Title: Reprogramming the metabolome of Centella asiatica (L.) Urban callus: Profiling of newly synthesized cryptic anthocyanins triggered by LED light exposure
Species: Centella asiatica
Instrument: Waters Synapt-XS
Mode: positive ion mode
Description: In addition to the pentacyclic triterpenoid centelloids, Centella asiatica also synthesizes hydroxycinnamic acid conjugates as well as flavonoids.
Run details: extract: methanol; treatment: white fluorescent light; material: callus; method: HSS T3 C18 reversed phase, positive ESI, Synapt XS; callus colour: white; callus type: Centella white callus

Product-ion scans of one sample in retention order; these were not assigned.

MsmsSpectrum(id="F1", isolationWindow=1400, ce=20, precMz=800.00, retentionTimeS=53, m_z=np.array([191.1213, 163.0730, 130.0602, 174.0938, 175.1347, 192.1243, 213.1066, 128.0824, 229.0826, 213.0946]), i=np.array([1.00, 0.27, 0.17, 0.15, 0.13, 0.12, 0.09, 0.09, 0.07, 0.06]))

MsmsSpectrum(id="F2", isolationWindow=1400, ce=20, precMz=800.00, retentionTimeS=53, m_z=np.array([191.1214, 124.0509, 163.0759, 174.0911, 130.0610, 128.0803, 192.1229, 173.1111, 175.1388, 203.0662, 145.0574, 213.1048, 145.0629, 145.1045, 145.1097]), i=np.array([1.00, 0.27, 0.22, 0.21, 0.19, 0.10, 0.09, 0.08, 0.07, 0.07, 0.06, 0.06, 0.06, 0.06, 0.05]))

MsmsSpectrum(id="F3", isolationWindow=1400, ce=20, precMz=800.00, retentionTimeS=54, m_z=np.array([191.1213, 124.0498, 174.0928, 130.0605, 163.0721, 128.0801, 145.1095, 173.1101, 145.0620, 192.1232, 145.1193, 213.1066, 286.1160, 343.1292, 343.1488]), i=np.array([1.00, 0.49, 0.22, 0.19, 0.09, 0.09, 0.09, 0.08, 0.08, 0.07, 0.06, 0.05, 0.04, 0.03, 0.02]))

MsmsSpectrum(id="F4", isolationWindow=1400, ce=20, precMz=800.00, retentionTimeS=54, m_z=np.array([191.1214, 124.0509, 130.0624, 174.0936, 145.0596, 163.0731, 192.1248, 134.0949, 125.0541, 213.1019, 343.1487]), i=np.array([1.00, 0.73, 0.18, 0.16, 0.13, 0.09, 0.08, 0.06, 0.05, 0.05, 0.03]))

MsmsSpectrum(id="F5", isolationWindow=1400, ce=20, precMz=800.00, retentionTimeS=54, m_z=np.array([124.0507, 191.1212, 130.0625, 145.0647, 174.0930, 163.0697, 128.0810, 286.1203, 175.1377, 192.1250, 213.1039, 130.0471]), i=np.array([1.00, 0.58, 0.17, 0.11, 0.11, 0.11, 0.09, 0.08, 0.07, 0.07, 0.06, 0.02]))

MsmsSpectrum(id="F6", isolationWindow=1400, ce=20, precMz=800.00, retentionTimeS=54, m_z=np.array([124.0509, 191.1213, 145.0620, 134.0919, 163.0725, 125.0569, 192.1226, 175.1379, 125.0520, 130.0645, 174.0931, 192.1175, 286.1244, 343.1479, 213.0971, 213.1035, 343.1713]), i=np.array([1.00, 0.57, 0.19, 0.17, 0.12, 0.09, 0.09, 0.08, 0.08, 0.08, 0.08, 0.08, 0.08, 0.06, 0.06, 0.04, 0.02]))

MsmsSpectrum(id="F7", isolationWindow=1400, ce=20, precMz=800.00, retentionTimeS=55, m_z=np.array([124.0505, 191.1197, 134.0940, 145.0605, 163.0690, 130.0627, 125.0547, 174.0936, 116.0816, 203.0679, 343.1501, 343.1841]), i=np.array([1.00, 0.49, 0.27, 0.22, 0.20, 0.16, 0.14, 0.13, 0.10, 0.09, 0.08, 0.01]))

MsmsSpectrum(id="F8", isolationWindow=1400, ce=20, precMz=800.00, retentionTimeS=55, m_z=np.array([124.0508, 134.0926, 116.0815, 191.1206, 148.0702, 145.0601, 163.0752, 175.1379, 381.1236, 203.0734, 163.0643, 145.0673, 203.0672]), i=np.array([1.00, 0.54, 0.46, 0.43, 0.13, 0.12, 0.12, 0.12, 0.12, 0.08, 0.08, 0.07, 0.06]))

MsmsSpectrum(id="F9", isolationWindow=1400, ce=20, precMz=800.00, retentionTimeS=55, m_z=np.array([134.0939, 116.0816, 163.0748, 124.0506, 148.0701, 145.0602, 104.0809, 381.1203, 148.0787, 381.1091, 191.1207, 365.1343, 127.0515, 174.0902, 162.0925, 124.0350, 148.0921, 381.0873, 365.1024]), i=np.array([1.00, 0.71, 0.41, 0.40, 0.19, 0.18, 0.15, 0.14, 0.14, 0.14, 0.11, 0.11, 0.08, 0.08, 0.07, 0.07, 0.05, 0.04, 0.03]))

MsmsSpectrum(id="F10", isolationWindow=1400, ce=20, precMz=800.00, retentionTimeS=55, m_z=np.array([116.0811, 134.0939, 163.0742, 104.0802, 148.0725, 124.0481, 145.0607, 381.1122, 127.0514, 191.1216, 145.0674, 365.1541, 365.1370, 124.0547, 381.1310, 135.0986, 147.0892, 365.1134, 180.0993, 325.1363, 198.1008, 217.1055, 217.0985, 180.1101, 198.1071, 325.1225, 382.1093, 325.1645, 366.1423, 383.1328, 382.1208, 383.1127, 381.1656, 365.0884]), i=np.array([1.00, 0.76, 0.53, 0.16, 0.15, 0.14, 0.13, 0.13, 0.11, 0.11, 0.11, 0.09, 0.08, 0.08, 0.07, 0.06, 0.06, 0.06, 0.05, 0.05, 0.04, 0.04, 0.04, 0.03, 0.03, 0.02, 0.02, 0.02, 0.02, 0.02, 0.02, 0.01, 0.01, 0.01]))

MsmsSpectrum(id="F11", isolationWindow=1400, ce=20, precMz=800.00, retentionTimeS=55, m_z=np.array([116.0809, 163.0742, 134.0937, 148.0742, 145.0626, 381.1283, 381.1107, 365.1299, 104.0812, 127.0511, 365.1469, 147.0894, 325.1359, 124.0493, 180.1074, 191.1188, 325.1574, 198.1089, 198.1191, 365.1076, 325.1153, 191.1275, 343.1555, 360.1824, 383.1104, 383.1283, 360.2044, 365.1772, 383.1378]), i=np.array([1.00, 0.59, 0.46, 0.16, 0.15, 0.14, 0.12, 0.10, 0.08, 0.07, 0.07, 0.07, 0.07, 0.07, 0.06, 0.06, 0.05, 0.05, 0.05, 0.04, 0.03, 0.03, 0.03, 0.03, 0.02, 0.02, 0.02, 0.02, 0.01]))

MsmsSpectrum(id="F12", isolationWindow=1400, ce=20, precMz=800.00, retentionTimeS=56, m_z=np.array([163.0743, 116.0813, 134.0945, 145.0602, 148.0723, 127.0507, 381.1148, 104.0798, 325.1326, 124.0510, 365.1254, 365.1390, 164.0753, 325.1491, 180.0990, 198.1126, 365.1542, 180.1048, 343.1481, 343.1594, 383.1090, 325.1111, 343.1317, 365.0918, 381.0765, 383.1265, 365.1743, 381.1695, 343.1226]), i=np.array([1.00, 1.00, 0.33, 0.25, 0.24, 0.19, 0.19, 0.14, 0.10, 0.09, 0.09, 0.09, 0.09, 0.08, 0.07, 0.07, 0.06, 0.05, 0.04, 0.04, 0.03, 0.03, 0.02, 0.02, 0.02, 0.02, 0.02, 0.01, 0.01]))

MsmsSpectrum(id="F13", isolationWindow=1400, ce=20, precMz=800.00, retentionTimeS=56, m_z=np.array([163.0746, 116.0816, 134.0928, 104.0815, 145.0627, 148.0719, 381.1128, 127.0494, 365.1396, 325.1422, 164.0841, 164.0727, 343.1624, 198.1163, 343.1409, 180.0965, 381.1353, 365.0955, 381.1619, 381.0804, 343.1117, 343.1870, 325.1040]), i=np.array([1.00, 0.61, 0.32, 0.20, 0.19, 0.15, 0.14, 0.13, 0.12, 0.11, 0.06, 0.06, 0.06, 0.06, 0.06, 0.05, 0.04, 0.02, 0.02, 0.02, 0.02, 0.01, 0.01]))

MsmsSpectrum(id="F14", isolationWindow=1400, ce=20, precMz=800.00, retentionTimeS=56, m_z=np.array([163.0744, 116.0816, 145.0607, 134.0924, 104.0802, 148.0739, 381.1162, 325.1388, 365.1295, 127.0495, 164.0780, 325.1562, 180.0941, 147.0896, 198.1148, 366.1265, 382.1087, 198.1070, 343.1599, 343.1441, 365.0942, 325.1856, 366.1500, 382.1317]), i=np.array([1.00, 0.36, 0.30, 0.18, 0.15, 0.13, 0.12, 0.09, 0.08, 0.06, 0.06, 0.05, 0.05, 0.05, 0.04, 0.04, 0.03, 0.03, 0.03, 0.02, 0.02, 0.02, 0.01, 0.01]))

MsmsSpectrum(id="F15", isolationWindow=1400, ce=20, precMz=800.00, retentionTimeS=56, m_z=np.array([163.0742, 116.0819, 145.0608, 148.0728, 134.0940, 365.1402, 381.1096, 104.0824, 381.1266, 325.1307, 127.0506, 325.1498, 164.0762, 180.1039, 204.1044, 343.1537, 198.1090, 365.1748, 365.1090, 325.1702, 381.0779, 343.1745]), i=np.array([1.00, 0.26, 0.20, 0.13, 0.13, 0.11, 0.11, 0.10, 0.10, 0.09, 0.09, 0.09, 0.08, 0.07, 0.06, 0.05, 0.05, 0.03, 0.03, 0.03, 0.02, 0.01]))

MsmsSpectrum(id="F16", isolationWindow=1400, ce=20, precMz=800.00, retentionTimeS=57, m_z=np.array([163.0746, 116.0810, 145.0620, 381.1109, 163.0581, 104.0810, 127.0496, 325.1428, 118.0951, 134.0917, 365.1318, 365.1210, 381.1333, 147.0899, 148.0729, 365.1503, 134.0969, 180.1000, 136.0568, 325.1614, 186.0916, 198.1104, 343.1344, 343.1618, 382.1282, 343.1735, 382.1052, 381.0699]), i=np.array([1.00, 0.24, 0.22, 0.17, 0.17, 0.17, 0.14, 0.12, 0.12, 0.10, 0.09, 0.09, 0.09, 0.09, 0.08, 0.08, 0.08, 0.08, 0.07, 0.07, 0.06, 0.05, 0.05, 0.05, 0.04, 0.03, 0.02, 0.02]))

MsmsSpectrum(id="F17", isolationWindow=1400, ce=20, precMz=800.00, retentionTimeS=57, m_z=np.array([118.0971, 163.0741, 136.0550, 163.0594, 145.0617, 148.0709, 104.0802, 116.0809, 127.0502, 381.1114, 325.1421, 134.0944, 325.1233, 343.1446, 365.1372, 164.0769, 343.1622, 365.1248, 381.1284, 298.1711, 365.1552, 365.1019]), i=np.array([1.00, 0.48, 0.13, 0.13, 0.13, 0.09, 0.09, 0.08, 0.07, 0.06, 0.06, 0.06, 0.06, 0.05, 0.05, 0.05, 0.05, 0.04, 0.04, 0.04, 0.03, 0.02]))

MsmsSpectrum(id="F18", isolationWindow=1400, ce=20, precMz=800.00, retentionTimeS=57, m_z=np.array([118.0969, 163.0744, 136.0562, 119.1000, 145.0626, 130.0605, 104.0830, 127.0507, 325.1299, 179.0539, 298.1778, 148.0722, 325.1503, 174.1045, 343.1457, 280.1628, 343.1627, 280.1503, 104.0755, 381.1045, 381.1124, 308.1074, 460.2354, 365.1286]), i=np.array([1.00, 0.14, 0.08, 0.05, 0.03, 0.03, 0.03, 0.03, 0.03, 0.02, 0.02, 0.02, 0.02, 0.02, 0.02, 0.02, 0.02, 0.02, 0.01, 0.01, 0.01, 0.01, 0.01, 0.01]))

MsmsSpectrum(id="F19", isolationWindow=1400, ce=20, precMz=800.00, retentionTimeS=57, m_z=np.array([118.0979, 163.0747, 136.0535, 119.1013, 280.1572, 145.0607, 127.0489, 104.0798, 343.1437, 179.0548, 325.1444, 298.1743, 148.0755, 175.1263, 381.1160, 179.0679, 118.0776, 308.1191, 298.1646, 325.1211, 460.2226]), i=np.array([1.00, 0.08, 0.07, 0.05, 0.03, 0.03, 0.03, 0.02, 0.02, 0.02, 0.02, 0.02, 0.02, 0.02, 0.02, 0.01, 0.01, 0.01, 0.01, 0.01, 0.01]))

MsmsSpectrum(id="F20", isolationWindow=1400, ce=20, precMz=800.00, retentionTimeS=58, m_z=np.array([118.0968, 163.0764, 119.0998, 136.0561, 179.0597, 179.0699, 148.0751, 145.0613, 130.0591, 175.1269, 298.1713, 127.0483, 127.0541, 235.1431, 381.1196, 148.0657, 308.1091, 235.1346, 280.1630, 308.1224, 343.1350, 280.1535, 191.1218]), i=np.array([1.00, 0.10, 0.06, 0.04, 0.03, 0.03, 0.02, 0.02, 0.02, 0.02, 0.02, 0.02, 0.02, 0.02, 0.02, 0.02, 0.01, 0.01, 0.01, 0.01, 0.01, 0.01, 0.01]))

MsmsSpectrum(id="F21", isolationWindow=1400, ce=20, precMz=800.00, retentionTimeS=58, m_z=np.array([118.0969, 163.0745, 119.0999, 179.0603, 136.0546, 104.0776, 148.0718, 235.1400, 280.1615, 147.0878, 325.1425, 145.0641, 280.1525, 298.1824, 130.0644, 130.0581, 298.1681, 365.1326, 175.1242, 343.1474, 381.1164, 198.1066, 198.1129, 381.1098, 175.1299, 308.1161]), i=np.array([1.00, 0.08, 0.05, 0.04, 0.04, 0.03, 0.03, 0.02, 0.02, 0.02, 0.02, 0.02, 0.02, 0.02, 0.02, 0.02, 0.02, 0.01, 0.01, 0.01, 0.01, 0.01, 0.01, 0.01, 0.01, 0.01]))

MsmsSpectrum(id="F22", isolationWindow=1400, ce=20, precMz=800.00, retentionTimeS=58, m_z=np.array([118.0968, 163.0747, 179.0650, 136.0543, 119.1001, 182.0970, 235.1415, 104.0833, 179.0492, 381.1187, 148.0711, 145.0626, 381.1044, 175.1250, 308.1174, 365.1348, 119.1099, 298.1709, 343.1609, 308.1283, 298.1804, 460.2488, 325.1333]), i=np.array([1.00, 0.16, 0.05, 0.05, 0.04, 0.04, 0.04, 0.03, 0.03, 0.03, 0.03, 0.03, 0.03, 0.02, 0.02, 0.02, 0.01, 0.01, 0.01, 0.01, 0.01, 0.01, 0.01]))

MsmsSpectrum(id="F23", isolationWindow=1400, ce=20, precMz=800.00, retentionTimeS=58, m_z=np.array([118.0982, 163.0753, 182.0973, 145.0613, 179.0626, 381.1057, 104.0814, 381.1237, 179.0550, 148.0760, 119.0977, 130.0622, 365.1410, 235.1455, 325.1336, 127.0507, 119.1058, 280.1591, 308.1179, 381.1355, 343.1696, 365.1174, 343.1457, 280.1667, 280.1465, 365.1025, 235.1342]), i=np.array([1.00, 0.19, 0.10, 0.07, 0.06, 0.06, 0.06, 0.06, 0.05, 0.05, 0.05, 0.05, 0.05, 0.04, 0.04, 0.04, 0.03, 0.03, 0.03, 0.03, 0.02, 0.02, 0.02, 0.02, 0.02, 0.02, 0.02]))

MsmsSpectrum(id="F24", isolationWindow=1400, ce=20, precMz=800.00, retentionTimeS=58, m_z=np.array([118.0979, 163.0744, 182.0986, 179.0612, 145.0649, 381.1121, 119.1014, 268.9672, 179.0518, 215.0389, 365.1481, 215.0304, 325.1373, 365.1337, 325.1543, 325.1689]), i=np.array([1.00, 0.20, 0.19, 0.07, 0.07, 0.07, 0.05, 0.05, 0.05, 0.04, 0.04, 0.04, 0.02, 0.02, 0.02, 0.01]))

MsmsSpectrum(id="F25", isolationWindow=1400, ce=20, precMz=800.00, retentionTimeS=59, m_z=np.array([118.0980, 163.0744, 182.0979, 145.0616, 381.1141, 215.0377, 235.1454, 175.1345, 365.1408, 175.1246, 215.0246, 381.1399, 365.1091, 381.1695]), i=np.array([1.00, 0.34, 0.26, 0.14, 0.12, 0.08, 0.07, 0.07, 0.06, 0.06, 0.04, 0.04, 0.02, 0.01]))

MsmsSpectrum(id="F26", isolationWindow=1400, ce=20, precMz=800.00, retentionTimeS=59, m_z=np.array([118.0981, 163.0766, 182.0964, 145.0615, 215.0370, 381.1275, 148.0769, 381.1094, 365.1380, 381.0967, 365.1287, 365.1621, 381.0779]), i=np.array([1.00, 0.54, 0.42, 0.15, 0.12, 0.10, 0.09, 0.09, 0.08, 0.06, 0.05, 0.04, 0.01]))

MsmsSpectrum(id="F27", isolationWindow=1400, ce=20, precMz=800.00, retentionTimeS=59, m_z=np.array([118.0970, 182.0983, 163.0746, 145.0620, 215.0364, 381.1272, 365.1407, 381.1062, 268.9776, 163.0595, 365.1025]), i=np.array([1.00, 0.47, 0.44, 0.15, 0.15, 0.14, 0.13, 0.10, 0.09, 0.07, 0.01]))

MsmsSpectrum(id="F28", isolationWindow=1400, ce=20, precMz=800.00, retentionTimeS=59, m_z=np.array([118.0970, 163.0727, 182.0970, 365.1326, 381.1115, 148.0751, 127.0478, 145.0589, 215.0364, 381.1321, 148.0672, 268.9680, 268.9551, 365.0996, 381.0802, 381.1695]), i=np.array([1.00, 0.58, 0.46, 0.17, 0.17, 0.14, 0.14, 0.13, 0.12, 0.12, 0.12, 0.10, 0.08, 0.04, 0.02, 0.01]))

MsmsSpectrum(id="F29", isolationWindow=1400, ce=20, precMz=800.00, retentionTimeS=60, m_z=np.array([118.0964, 163.0748, 182.0979, 145.0614, 381.1120, 215.0415, 148.0793, 381.1307, 268.9666, 365.1100, 365.1322, 365.1540, 381.1542]), i=np.array([1.00, 0.61, 0.48, 0.16, 0.15, 0.15, 0.14, 0.13, 0.13, 0.08, 0.06, 0.05, 0.02]))

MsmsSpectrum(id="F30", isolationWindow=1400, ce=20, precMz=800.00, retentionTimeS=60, m_z=np.array([163.0760, 118.0972, 182.0975, 145.0622, 381.1381, 381.1036, 381.1238, 268.9697, 365.1281, 365.1365, 203.0746, 325.1352, 268.9814, 365.1104, 325.1543, 325.1151, 365.0987, 365.1592]), i=np.array([1.00, 0.95, 0.44, 0.31, 0.20, 0.17, 0.17, 0.16, 0.14, 0.13, 0.13, 0.08, 0.07, 0.04, 0.03, 0.02, 0.02, 0.02]))
